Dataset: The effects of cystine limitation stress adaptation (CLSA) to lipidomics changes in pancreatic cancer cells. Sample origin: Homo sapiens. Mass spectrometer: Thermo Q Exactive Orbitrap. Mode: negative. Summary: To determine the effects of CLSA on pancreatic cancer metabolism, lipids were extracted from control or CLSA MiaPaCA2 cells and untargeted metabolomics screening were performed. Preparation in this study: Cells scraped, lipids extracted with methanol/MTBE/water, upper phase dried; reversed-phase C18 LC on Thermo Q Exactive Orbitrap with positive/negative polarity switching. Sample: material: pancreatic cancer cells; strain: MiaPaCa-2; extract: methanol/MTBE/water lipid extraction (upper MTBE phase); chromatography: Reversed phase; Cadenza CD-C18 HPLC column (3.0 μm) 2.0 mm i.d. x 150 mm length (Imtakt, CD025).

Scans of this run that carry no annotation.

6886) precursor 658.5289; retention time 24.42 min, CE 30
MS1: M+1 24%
  (61.988 100)
  (66.973 18)
  (73.053 15)
  (180.960 16)
  (212.136 18)
  (219.992 16)
  (227.788 23)
  (241.731 15)
  (252.252 16)
  (305.164 19)
  (331.277 16)
  (362.417 19)
  (613.711 18)

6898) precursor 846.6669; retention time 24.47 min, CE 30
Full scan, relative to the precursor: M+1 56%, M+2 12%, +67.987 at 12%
  (61.988 3)
  (78.959 4)
  (152.996 4)
  (168.044 2)
  (227.202 6)
  (255.233 100)
  (256.236 2)
  (281.248 4)
  (282.252 5)
  (337.311 39)
  (466.330 2)
  (548.408 6)
  (786.652 4)

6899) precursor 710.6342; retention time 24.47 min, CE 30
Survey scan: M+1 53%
  (88.875 93)
  (199.154 70)
  (382.250 74)
  (398.341 73)
  (485.179 73)
  (489.782 93)
  (511.436 71)
  (634.615 100)
  (670.059 73)

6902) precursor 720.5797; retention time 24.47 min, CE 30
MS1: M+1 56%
  (68.996 34)
  (109.139 11)
  (112.987 100)
  (123.165 10)
  (211.917 11)
  (328.031 10)
  (500.065 11)
  (634.358 10)

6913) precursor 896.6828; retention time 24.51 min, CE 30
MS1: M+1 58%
  (112.987 3)
  (259.243 10)
  (303.233 100)
  (304.237 3)
  (532.414 6)
  (550.424 19)

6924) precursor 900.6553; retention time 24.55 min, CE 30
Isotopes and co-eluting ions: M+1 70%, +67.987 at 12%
  (71.014 3)
  (77.930 4)
  (78.960 4)
  (89.025 4)
  (101.025 14)
  (112.986 4)
  (115.924 5)
  (122.052 3)
  (140.013 12)
  (195.888 3)
  (196.038 15)
  (198.854 4)
  (229.196 6)
  (279.233 8)
  (283.243 32)
  (327.233 38)
  (379.892 4)
  (389.713 3)
  (393.374 100)
  (397.805 4)
  (448.416 6)
  (636.224 4)
  (659.993 5)
  (674.644 4)
  (874.428 4)

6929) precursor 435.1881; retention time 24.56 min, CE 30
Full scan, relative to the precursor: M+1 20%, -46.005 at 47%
  (57.034 76)
  (61.988 95)
  (87.009 100)
  (97.067 58)
  (113.062 49)
  (268.266 50)
  (297.232 46)
  (327.984 47)
  (333.143 43)
  (394.162 48)

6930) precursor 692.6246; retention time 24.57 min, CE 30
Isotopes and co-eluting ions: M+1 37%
  (119.844 81)
  (170.006 85)
  (184.138 96)
  (261.163 94)
  (299.028 93)
  (327.671 99)
  (348.658 98)
  (363.882 93)
  (582.588 100)

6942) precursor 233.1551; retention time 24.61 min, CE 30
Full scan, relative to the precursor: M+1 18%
  (83.051 2)
  (233.155 100)

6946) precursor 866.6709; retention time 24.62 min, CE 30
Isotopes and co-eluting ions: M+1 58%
  (137.030 3)
  (303.233 100)
  (304.236 4)
  (314.948 4)
  (360.704 4)

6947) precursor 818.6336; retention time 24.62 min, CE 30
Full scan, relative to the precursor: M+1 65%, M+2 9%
  (66.972 2)
  (78.959 3)
  (82.115 2)
  (131.861 3)
  (152.997 3)
  (227.813 5)
  (255.233 100)
  (256.237 3)
  (339.327 12)
  (356.302 2)
  (402.391 3)
  (520.380 4)
  (600.177 3)
  (648.925 3)
  (784.507 2)

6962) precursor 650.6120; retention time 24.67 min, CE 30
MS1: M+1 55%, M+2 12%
  (103.969 65)
  (173.139 49)
  (175.935 54)
  (227.794 100)
  (344.421 65)
  (401.885 58)
  (452.419 68)
  (478.988 58)
  (522.254 54)
  (597.466 62)

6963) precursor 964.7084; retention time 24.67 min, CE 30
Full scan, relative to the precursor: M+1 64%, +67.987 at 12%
  (112.987 3)
  (168.044 8)
  (224.070 5)
  (259.243 9)
  (303.233 100)
  (304.237 3)
  (393.374 56)
  (394.379 2)
  (618.454 2)

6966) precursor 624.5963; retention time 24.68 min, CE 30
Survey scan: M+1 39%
  (99.982 87)
  (100.095 92)
  (135.082 96)
  (148.129 87)
  (161.969 85)
  (189.892 100)
  (396.254 96)
  (410.150 93)
  (418.252 92)
  (504.937 95)
  (602.352 92)

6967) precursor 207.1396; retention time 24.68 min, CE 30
  (92.997 1)
  (103.921 2)
  (118.994 17)
  (139.002 1)
  (142.994 2)
  (162.984 66)
  (163.005 4)
  (166.994 6)
  (187.000 8)
  (207.140 100)

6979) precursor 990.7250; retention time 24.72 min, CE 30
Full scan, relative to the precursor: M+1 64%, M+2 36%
  (94.025 3)
  (112.986 4)
  (141.146 3)
  (168.044 4)
  (172.980 4)
  (200.851 4)
  (213.258 3)
  (285.259 16)
  (303.233 8)
  (329.249 100)
  (332.285 4)
  (393.374 55)
  (462.265 4)
  (519.885 4)
  (535.611 4)
  (714.927 4)
  (769.645 3)

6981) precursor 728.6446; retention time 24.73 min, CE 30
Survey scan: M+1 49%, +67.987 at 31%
  (54.932 17)
  (71.014 31)
  (120.127 16)
  (185.031 16)
  (367.358 100)
  (410.400 38)
  (422.401 83)
  (682.642 32)

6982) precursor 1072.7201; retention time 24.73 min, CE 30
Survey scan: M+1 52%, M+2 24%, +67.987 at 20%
  (89.025 10)
  (101.025 9)
  (112.987 100)
  (113.025 4)
  (137.015 2)
  (243.049 5)
  (258.835 2)
  (334.951 2)
  (345.851 3)
  (387.369 2)
  (400.723 2)
  (410.191 2)
  (450.434 2)
  (472.788 2)
  (634.615 3)
  (635.352 2)
  (761.561 3)
  (800.644 3)
  (942.029 3)
  (991.082 2)

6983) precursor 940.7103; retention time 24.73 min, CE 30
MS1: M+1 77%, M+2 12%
  (92.109 2)
  (112.987 14)
  (168.044 3)
  (219.904 2)
  (224.070 3)
  (281.249 100)
  (325.060 2)
  (335.107 2)
  (391.358 58)
  (404.171 2)
  (444.263 2)
  (459.192 2)
  (609.092 2)
  (853.919 2)
  (856.775 3)

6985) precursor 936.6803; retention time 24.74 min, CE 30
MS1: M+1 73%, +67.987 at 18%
  (68.996 4)
  (99.118 4)
  (112.987 100)
  (144.934 4)
  (226.213 4)
  (267.981 4)
  (304.234 3)
  (304.333 4)
  (358.382 4)
  (427.025 4)
  (519.553 4)
  (538.360 4)
  (676.012 5)

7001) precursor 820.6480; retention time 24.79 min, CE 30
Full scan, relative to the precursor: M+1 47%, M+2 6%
  (227.202 8)
  (255.233 100)
  (633.085 2)
  (673.555 2)
  (806.594 2)

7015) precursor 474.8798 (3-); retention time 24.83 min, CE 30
  (107.610 75)
  (112.987 94)
  (113.004 66)
  (127.132 81)
  (135.070 73)
  (144.033 78)
  (146.057 70)
  (172.561 74)
  (227.594 77)
  (240.302 100)
  (682.548 80)
  (709.721 75)
  (719.711 82)
  (1324.017 100)

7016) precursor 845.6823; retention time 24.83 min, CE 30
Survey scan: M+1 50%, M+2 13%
  (78.959 27)
  (122.986 2)
  (168.044 100)
  (281.249 6)
  (337.311 2)
  (785.659 87)
  (786.662 11)

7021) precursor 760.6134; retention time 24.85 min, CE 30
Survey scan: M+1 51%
  (66.053 4)
  (68.996 29)
  (112.987 100)
  (128.133 3)
  (128.985 3)
  (185.203 3)
  (255.233 15)
  (260.097 4)
  (438.023 3)
  (641.749 4)

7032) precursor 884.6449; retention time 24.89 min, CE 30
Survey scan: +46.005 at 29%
  (78.959 18)
  (117.871 13)
  (125.068 12)
  (152.997 68)
  (281.249 74)
  (295.189 13)
  (379.358 100)
  (399.190 15)
  (515.349 16)

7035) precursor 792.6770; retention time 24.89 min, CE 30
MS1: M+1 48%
  (57.009 3)
  (61.091 4)
  (68.915 3)
  (83.051 5)
  (84.078 3)
  (87.009 95)
  (111.052 3)
  (121.073 3)
  (126.025 3)
  (127.041 39)
  (144.993 32)
  (145.052 100)
  (180.921 3)
  (216.775 3)
  (255.233 14)
  (347.656 3)
  (463.958 4)

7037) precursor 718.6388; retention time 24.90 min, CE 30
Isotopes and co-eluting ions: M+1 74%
  (128.841 78)
  (228.156 100)
  (394.878 76)
  (407.484 75)
  (408.453 76)
  (424.837 73)
  (530.884 73)

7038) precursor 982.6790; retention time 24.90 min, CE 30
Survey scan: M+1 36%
  (76.995 2)
  (112.987 100)
  (125.008 3)
  (228.152 5)
  (238.080 3)
  (302.039 3)
  (439.395 3)
  (515.280 3)
  (726.486 3)
  (935.972 3)

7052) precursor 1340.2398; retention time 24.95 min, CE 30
  (143.090 4)
  (147.098 3)
  (186.907 4)
  (228.982 4)
  (236.981 4)
  (237.223 15)
  (263.238 23)
  (346.319 3)
  (347.331 6)
  (347.861 3)
  (364.358 7)
  (365.342 14)
  (390.374 60)
  (406.370 8)
  (509.533 4)
  (614.589 7)
  (616.605 18)
  (646.616 100)
  (647.617 4)
  (652.469 3)
  (745.862 4)

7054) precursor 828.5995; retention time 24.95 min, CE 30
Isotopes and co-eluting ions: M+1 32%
  (89.025 11)
  (112.987 100)
  (130.935 8)
  (148.889 7)
  (168.206 7)
  (203.929 7)
  (254.896 7)
  (255.233 31)
  (276.280 7)
  (422.401 14)
  (428.102 8)
  (533.711 8)
  (696.404 9)
  (746.683 8)

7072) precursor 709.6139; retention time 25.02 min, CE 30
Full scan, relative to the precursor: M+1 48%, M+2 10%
  (61.988 100)
  (97.261 3)

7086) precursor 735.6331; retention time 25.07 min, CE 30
  (61.947 4)
  (61.988 100)
  (69.020 19)
  (69.022 22)
  (74.955 3)
  (87.009 20)
  (108.961 3)
  (135.960 3)
  (186.098 3)
  (319.195 4)
  (434.006 4)
  (498.057 5)
  (500.427 4)
  (515.059 4)
  (568.719 4)
  (681.442 4)

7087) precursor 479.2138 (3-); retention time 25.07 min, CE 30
  (103.126 81)
  (107.882 62)
  (127.487 61)
  (129.520 65)
  (153.837 64)
  (174.155 81)
  (245.450 70)
  (269.787 75)
  (295.000 71)
  (322.045 73)
  (362.288 81)
  (391.798 83)
  (568.662 80)
  (586.192 70)
  (621.542 73)
  (748.065 88)
  (754.154 69)
  (789.295 78)
  (1102.051 100)
  (1333.774 85)

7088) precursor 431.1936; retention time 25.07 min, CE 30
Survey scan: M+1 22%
  (62.991 47)
  (87.009 100)
  (166.906 55)
  (255.965 54)
  (265.178 53)
  (294.147 54)
  (408.830 50)
  (417.171 56)

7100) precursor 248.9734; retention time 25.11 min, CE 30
  (103.921 1)
  (112.987 28)
  (160.992 1)
  (248.973 100)

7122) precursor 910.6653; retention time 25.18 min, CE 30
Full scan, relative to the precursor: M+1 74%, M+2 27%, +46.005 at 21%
  (68.996 13)
  (112.987 100)
  (168.072 3)
  (181.112 2)
  (281.248 3)
  (372.880 3)
  (383.903 3)
  (386.239 3)
  (400.048 3)
  (441.927 2)
  (478.456 3)
  (522.744 3)

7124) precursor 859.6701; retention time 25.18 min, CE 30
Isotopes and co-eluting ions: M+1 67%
  (61.988 100)
  (78.959 4)
  (131.157 2)
  (132.901 2)
  (150.014 2)
  (152.997 11)
  (168.044 11)
  (183.192 2)
  (215.940 2)
  (255.233 12)
  (281.248 5)
  (282.252 2)
  (295.265 3)
  (322.822 2)
  (339.099 3)
  (353.342 3)
  (354.346 4)
  (445.840 2)
  (457.801 2)
  (609.690 3)
  (611.483 3)
  (674.311 2)
  (714.530 3)
  (748.041 2)
  (799.670 3)

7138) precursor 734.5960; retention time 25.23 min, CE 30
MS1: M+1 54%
  (61.988 4)
  (68.996 35)
  (87.009 5)
  (98.947 2)
  (112.987 100)
  (130.142 3)
  (288.048 3)
  (323.188 3)
  (342.246 3)
  (383.017 3)
  (422.030 3)
  (462.983 3)
  (528.158 4)

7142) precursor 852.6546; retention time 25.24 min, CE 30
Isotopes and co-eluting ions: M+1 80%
  (86.090 2)
  (86.967 2)
  (95.954 2)
  (109.871 2)
  (140.013 5)
  (186.054 2)
  (187.174 2)
  (196.039 3)
  (202.795 2)
  (231.088 4)
  (240.112 3)
  (281.249 100)
  (282.253 3)
  (335.295 6)
  (352.728 2)
  (391.358 29)
  (449.116 3)
  (473.686 3)
  (506.168 3)
  (619.314 3)
  (644.707 3)

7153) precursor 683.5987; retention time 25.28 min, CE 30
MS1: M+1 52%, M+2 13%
  (61.988 100)
  (97.262 6)

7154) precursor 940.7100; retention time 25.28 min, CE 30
  (82.101 4)
  (159.802 4)
  (214.160 4)
  (255.233 7)
  (279.233 100)
  (281.248 24)
  (391.359 17)
  (393.374 35)
  (516.278 5)
  (562.714 4)
  (649.141 5)
  (689.012 5)
  (718.242 5)

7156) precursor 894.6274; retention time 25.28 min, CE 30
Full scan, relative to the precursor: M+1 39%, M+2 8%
  (253.217 14)
  (273.098 3)
  (281.249 100)
  (365.343 32)

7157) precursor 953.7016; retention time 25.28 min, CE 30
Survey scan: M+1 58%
  (112.987 100)
  (168.044 2)
  (825.689 12)

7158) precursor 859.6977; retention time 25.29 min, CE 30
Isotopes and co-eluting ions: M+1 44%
  (78.959 33)
  (168.044 95)
  (173.126 4)
  (255.233 22)
  (281.249 9)
  (282.253 5)
  (354.347 5)
  (377.098 4)
  (384.467 4)
  (393.921 4)
  (535.904 4)
  (592.990 5)
  (773.474 4)
  (799.674 100)
  (800.677 17)

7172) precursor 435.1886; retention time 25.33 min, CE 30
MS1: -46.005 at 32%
  (97.067 81)
  (128.932 74)
  (281.002 79)
  (290.985 98)
  (310.994 81)
  (370.796 100)
  (384.446 76)
  (415.017 84)

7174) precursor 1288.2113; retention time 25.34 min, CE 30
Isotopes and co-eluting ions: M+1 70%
  (135.868 10)
  (228.087 12)
  (258.953 10)
  (277.203 11)
  (343.206 8)
  (364.359 52)
  (513.861 10)
  (590.592 12)
  (620.602 100)
  (621.603 10)
  (700.760 10)

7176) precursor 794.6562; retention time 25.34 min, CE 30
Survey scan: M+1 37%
  (61.016 5)
  (70.966 4)
  (129.057 8)
  (173.046 100)
  (240.008 5)
  (273.900 4)
  (274.117 5)
  (285.037 5)
  (288.698 6)
  (324.207 5)
  (384.942 5)
  (431.692 5)
  (460.074 6)
  (466.873 5)
  (551.598 5)
  (763.795 6)

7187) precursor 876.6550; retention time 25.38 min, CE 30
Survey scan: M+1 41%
  (78.959 2)
  (140.013 7)
  (158.204 2)
  (166.199 2)
  (196.039 10)
  (262.027 2)
  (285.259 8)
  (329.249 100)
  (330.252 5)
  (353.372 2)
  (367.359 68)
  (368.363 4)
  (395.923 2)
  (535.367 2)
  (536.723 2)

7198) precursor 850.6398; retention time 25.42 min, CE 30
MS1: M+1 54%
  (140.013 8)
  (196.038 7)
  (259.243 10)
  (303.233 100)
  (304.236 6)
  (367.359 64)
  (368.361 3)

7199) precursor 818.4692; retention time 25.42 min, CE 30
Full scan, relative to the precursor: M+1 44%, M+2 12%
  (98.967 73)
  (132.915 80)
  (152.911 68)
  (228.050 100)
  (299.793 72)
  (301.359 87)
  (322.867 80)
  (351.830 79)
  (544.341 78)
  (568.561 85)
  (579.201 75)
  (774.931 95)

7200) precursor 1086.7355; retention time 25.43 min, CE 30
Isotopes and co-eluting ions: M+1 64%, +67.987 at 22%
  (89.025 10)
  (101.025 10)
  (112.987 100)
  (113.026 7)
  (119.036 4)
  (161.047 4)
  (179.057 5)
  (243.049 6)
  (648.633 6)
  (814.653 3)
  (972.740 3)
